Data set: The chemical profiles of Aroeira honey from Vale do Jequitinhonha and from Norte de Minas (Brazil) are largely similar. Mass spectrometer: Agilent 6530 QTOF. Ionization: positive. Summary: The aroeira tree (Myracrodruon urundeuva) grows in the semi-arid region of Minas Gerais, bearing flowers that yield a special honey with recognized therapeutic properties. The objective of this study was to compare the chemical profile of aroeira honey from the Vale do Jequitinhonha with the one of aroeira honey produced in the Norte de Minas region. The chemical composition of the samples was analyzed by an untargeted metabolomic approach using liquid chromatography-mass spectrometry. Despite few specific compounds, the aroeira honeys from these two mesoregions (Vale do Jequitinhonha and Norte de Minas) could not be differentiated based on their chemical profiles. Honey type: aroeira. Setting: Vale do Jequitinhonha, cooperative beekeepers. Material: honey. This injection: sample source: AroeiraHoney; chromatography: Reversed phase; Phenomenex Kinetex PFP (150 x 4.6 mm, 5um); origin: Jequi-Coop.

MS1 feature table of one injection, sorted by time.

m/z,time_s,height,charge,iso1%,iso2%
114.065,239,1.1e3,-,-,-
216.941,239,9.7e2,-,-,-
382.147,240,1.6e3,-,-,-
149.064,240,1.3e3,-,-,-
102.943,241,1.3e3,-,-,-
303.068,241,1.1e3,-,-,-
116.931,241,1.6e3,-,-,-
158.997,241,1.0e3,-,-,-
132.003,241,9.6e2,-,-,-
167.035,242,1.5e3,-,-,-
315.157,242,1.2e3,-,-,-
279.157,242,1.7e3,-,-,-
329.084,242,1.6e3,-,-,-
100.955,242,1.6e3,-,-,-
198.933,242,1.2e3,-,-,-
104.009,243,1.2e3,-,-,-
175.919,243,1.1e3,-,-,-
144.103,244,1.1e3,-,-,-
152.979,246,1.4e3,-,-,-
116.069,246,9.8e2,-,-,-
161.060,246,1.2e3,-,-,-
138.964,247,2.7e3,-,-,-
149.062,247,1.5e3,-,-,-
271.264,247,1.1e3,-,-,-
154.974,248,1.1e3,-,-,-
407.118,248,1.0e3,-,-,-
217.107,248,9.6e2,-,-,-
113.035,249,1.9e3,-,-,-
174.992,249,1.1e3,-,-,-
122.054,249,1.0e3,-,-,-
125.929,249,1.2e3,-,-,-
142.906,249,1.1e3,-,-,-
244.942,250,1.8e3,-,-,-
114.946,250,1.1e3,-,-,-
158.095,250,1.1e3,-,-,-
138.967,252,3.0e3,-,-,-
156.981,252,2.1e3,-,-,-
398.200,252,1.3e3,-,-,-
275.113,252,9.8e2,-,-,-
297.240,253,1.0e3,-,-,-
